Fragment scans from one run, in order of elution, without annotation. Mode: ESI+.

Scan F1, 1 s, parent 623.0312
(289.945, 85)  (331.952, 132)  (351.961, 87)  (393.970, 233)  (413.978, 159)  (415.971, 136)  (455.986, 210)  (457.981, 68)  (475.992, 216)  (477.990, 421)  (540.006, 999)  (541.008, 136)  (558.016, 377)  (623.032, 910)

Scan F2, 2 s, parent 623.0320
(289.943, 61)  (331.953, 99)  (351.962, 91)  (393.968, 197)  (413.976, 163)  (415.973, 136)  (455.988, 183)  (457.980, 62)  (475.992, 196)  (477.989, 357)  (540.005, 999)  (541.009, 107)  (558.018, 371)  (623.032, 893)

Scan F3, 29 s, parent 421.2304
(146.953, 104)  (146.980, 632)  (164.996, 75)  (188.053, 98)  (203.043, 75)  (210.053, 60)  (221.056, 353)  (222.057, 62)  (241.169, 57)  (321.080, 84)  (321.139, 958)  (322.139, 108)  (343.049, 53)  (421.226, 999)

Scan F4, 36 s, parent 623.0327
(331.954, 148)  (351.955, 73)  (393.971, 202)  (413.977, 151)  (415.970, 130)  (455.993, 150)  (475.994, 167)  (477.988, 349)  (478.988, 69)  (540.006, 999)  (540.990, 69)  (541.015, 82)  (558.018, 330)  (623.032, 922)

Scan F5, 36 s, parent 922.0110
(301.128, 34)  (301.153, 35)  (551.119, 26)  (643.989, 32)  (659.055, 25)  (677.986, 64)  (789.878, 24)  (790.002, 39)  (922.012, 999)

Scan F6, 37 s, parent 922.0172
(134.108, 21)  (301.140, 52)  (391.871, 24)  (565.953, 21)  (677.983, 31)  (789.958, 30)  (901.956, 21)  (922.016, 999)

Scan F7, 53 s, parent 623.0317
(289.943, 84)  (331.953, 110)  (351.958, 90)  (393.971, 200)  (413.977, 135)  (415.973, 180)  (455.988, 194)  (457.985, 72)  (475.992, 204)  (477.988, 393)  (540.005, 999)  (541.008, 125)  (558.016, 326)  (623.031, 905)

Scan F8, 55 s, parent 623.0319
(289.941, 80)  (331.952, 130)  (351.958, 102)  (393.970, 232)  (413.978, 163)  (415.971, 166)  (455.988, 241)  (457.984, 78)  (475.992, 253)  (477.989, 408)  (540.005, 998)  (541.010, 144)  (558.018, 341)  (623.033, 999)

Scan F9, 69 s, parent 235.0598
(115.056, 176)  (128.061, 207)  (129.071, 744)  (139.050, 123)  (151.030, 127)  (154.004, 109)  (157.066, 529)  (158.071, 975)  (168.053, 391)  (171.040, 106)  (185.061, 370)  (186.066, 999)  (193.041, 900)  (221.040, 300)

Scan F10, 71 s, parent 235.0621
(115.056, 113)  (128.061, 129)  (129.068, 327)  (139.053, 85)  (157.064, 278)  (158.072, 999)  (165.011, 86)  (168.058, 180)  (175.026, 125)  (179.025, 160)  (185.059, 135)  (186.067, 538)  (193.043, 587)  (221.038, 143)

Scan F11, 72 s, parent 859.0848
(185.061, 45)  (186.060, 38)  (193.039, 183)  (195.038, 56)  (220.054, 140)  (220.986, 65)  (221.035, 999)  (222.041, 148)  (223.031, 180)  (224.040, 42)  (238.062, 821)  (239.063, 114)  (240.060, 349)  (622.036, 219)

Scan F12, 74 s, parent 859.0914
(186.069, 55)  (193.014, 50)  (193.044, 104)  (194.044, 46)  (195.037, 51)  (220.050, 92)  (221.035, 999)  (222.040, 120)  (223.034, 361)  (238.023, 76)  (238.062, 722)  (239.062, 83)  (240.060, 181)  (622.030, 296)

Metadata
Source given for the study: animalia
Instrument: maXis
Preparation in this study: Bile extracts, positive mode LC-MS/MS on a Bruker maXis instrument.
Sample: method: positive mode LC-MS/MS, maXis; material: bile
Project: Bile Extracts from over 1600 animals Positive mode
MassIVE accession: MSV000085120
